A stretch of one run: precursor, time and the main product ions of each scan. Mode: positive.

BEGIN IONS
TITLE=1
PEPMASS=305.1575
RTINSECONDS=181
119.9190 33
184.0163 27
193.0239 37
193.0755 99
194.0832 185
195.0897 123
196.0922 27
209.0708 29
211.0851 26
226.0729 137
227.0793 40
266.0366 24
267.0412 23
272.0559 20
275.0482 199
276.0487 56
277.0479 20
284.0458 34
285.0490 27
296.0141 25
299.0335 25
303.0263 85
305.1571 999
END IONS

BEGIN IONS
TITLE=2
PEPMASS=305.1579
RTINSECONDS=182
166.0630 11
184.0184 27
193.0766 34
194.0836 109
195.0897 67
196.0942 12
211.0853 21
226.0749 39
263.0244 12
271.0481 22
275.0475 87
276.0515 30
277.0486 11
284.0089 11
284.0479 18
285.0016 13
285.0524 17
299.0300 21
303.0283 26
305.1571 999
END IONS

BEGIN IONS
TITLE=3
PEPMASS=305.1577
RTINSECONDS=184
193.0755 37
194.0823 29
209.0687 25
226.0727 66
275.0465 130
299.0295 26
303.0238 37
305.1573 999
END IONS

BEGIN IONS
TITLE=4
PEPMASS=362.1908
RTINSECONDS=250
359.6820 219
362.1899 999
END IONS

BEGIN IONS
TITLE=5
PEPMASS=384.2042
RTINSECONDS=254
381.6960 74
382.1989 78
384.2035 999
END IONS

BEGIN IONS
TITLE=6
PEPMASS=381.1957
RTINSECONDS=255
183.0834 197
189.0442 249
233.0677 327
277.0979 285
321.1204 327
337.1704 201
359.1812 236
359.6797 255
381.1943 999
END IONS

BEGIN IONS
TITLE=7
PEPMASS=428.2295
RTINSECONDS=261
133.0863 46
425.2228 43
426.2194 97
428.2287 999
END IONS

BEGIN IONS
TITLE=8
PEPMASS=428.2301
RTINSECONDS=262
202.1111 98
425.7190 73
428.2293 999
END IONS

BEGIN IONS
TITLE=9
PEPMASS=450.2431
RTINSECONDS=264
447.2299 62
447.7410 50
448.2349 65
450.2416 999
END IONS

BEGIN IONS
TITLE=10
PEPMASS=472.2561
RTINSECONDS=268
469.2450 60
469.7491 55
472.2544 999
END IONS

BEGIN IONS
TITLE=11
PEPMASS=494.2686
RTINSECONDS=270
144.0747 43
494.2687 999
END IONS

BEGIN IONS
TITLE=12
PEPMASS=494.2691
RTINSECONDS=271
491.2589 85
491.7658 65
494.2686 999
END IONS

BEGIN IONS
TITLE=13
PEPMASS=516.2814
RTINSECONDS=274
144.0775 67
513.7784 52
516.2814 999
END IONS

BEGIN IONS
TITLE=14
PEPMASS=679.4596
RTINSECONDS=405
679.4598 999
END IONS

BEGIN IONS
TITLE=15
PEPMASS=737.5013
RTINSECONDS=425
737.5010 999
END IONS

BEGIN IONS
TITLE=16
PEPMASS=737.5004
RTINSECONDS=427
737.4993 999
END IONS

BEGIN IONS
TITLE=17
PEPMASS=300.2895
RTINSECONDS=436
104.0698 164
300.2891 999
END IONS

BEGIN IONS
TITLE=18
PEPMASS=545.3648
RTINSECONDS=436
503.3179 26
545.3647 999
END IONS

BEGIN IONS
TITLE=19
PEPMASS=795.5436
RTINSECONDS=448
795.5450 999
END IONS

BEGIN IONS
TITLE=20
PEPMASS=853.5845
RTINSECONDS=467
853.5846 999
END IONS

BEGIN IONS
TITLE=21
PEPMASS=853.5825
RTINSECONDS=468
144.0758 41
853.5824 999
END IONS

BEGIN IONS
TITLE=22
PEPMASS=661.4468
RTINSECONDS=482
133.0845 19
440.2782 12
619.4026 23
661.4481 999
END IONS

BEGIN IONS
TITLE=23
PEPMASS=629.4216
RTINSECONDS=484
102.0631 52
133.0877 67
177.1113 70
333.1426 133
334.1530 92
629.4230 999
END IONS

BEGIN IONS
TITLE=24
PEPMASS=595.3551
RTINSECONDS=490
133.0833 56
144.0745 54
176.1263 61
220.1535 66
437.1845 51
592.4088 195
593.3578 103
593.4108 81
595.3536 999
END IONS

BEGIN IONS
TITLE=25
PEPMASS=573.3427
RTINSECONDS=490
102.0662 73
133.0852 73
177.1119 54
220.1535 59
571.6069 49
573.3412 999
END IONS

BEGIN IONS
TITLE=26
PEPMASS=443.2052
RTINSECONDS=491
142.9385 204
283.2635 40
363.2486 60
443.2051 999
END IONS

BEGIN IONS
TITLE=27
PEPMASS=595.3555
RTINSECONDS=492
188.0987 61
247.2053 60
451.2331 65
592.3410 77
592.4146 137
592.8540 49
593.4107 69
595.3539 999
END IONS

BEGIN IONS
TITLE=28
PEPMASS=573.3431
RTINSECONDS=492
133.0857 53
144.0768 44
247.2020 56
287.1452 52
570.3300 70
573.3415 999
END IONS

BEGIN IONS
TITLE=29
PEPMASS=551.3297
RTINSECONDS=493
133.0886 109
144.0775 41
177.1136 52
184.0740 38
247.2025 56
548.3195 52
548.3826 74
548.8223 44
549.3345 45
551.3288 999
END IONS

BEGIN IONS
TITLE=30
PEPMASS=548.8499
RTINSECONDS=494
121.0647 798
133.0856 999
247.2037 804
END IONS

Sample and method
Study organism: Homo sapiens
Instrument: maXis
Preparation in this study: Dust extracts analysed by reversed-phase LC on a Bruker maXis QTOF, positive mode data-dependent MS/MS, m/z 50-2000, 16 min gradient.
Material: child mattress dust
Health: no asthma
Study: Mattress Dust
Tags: asthma
Accession: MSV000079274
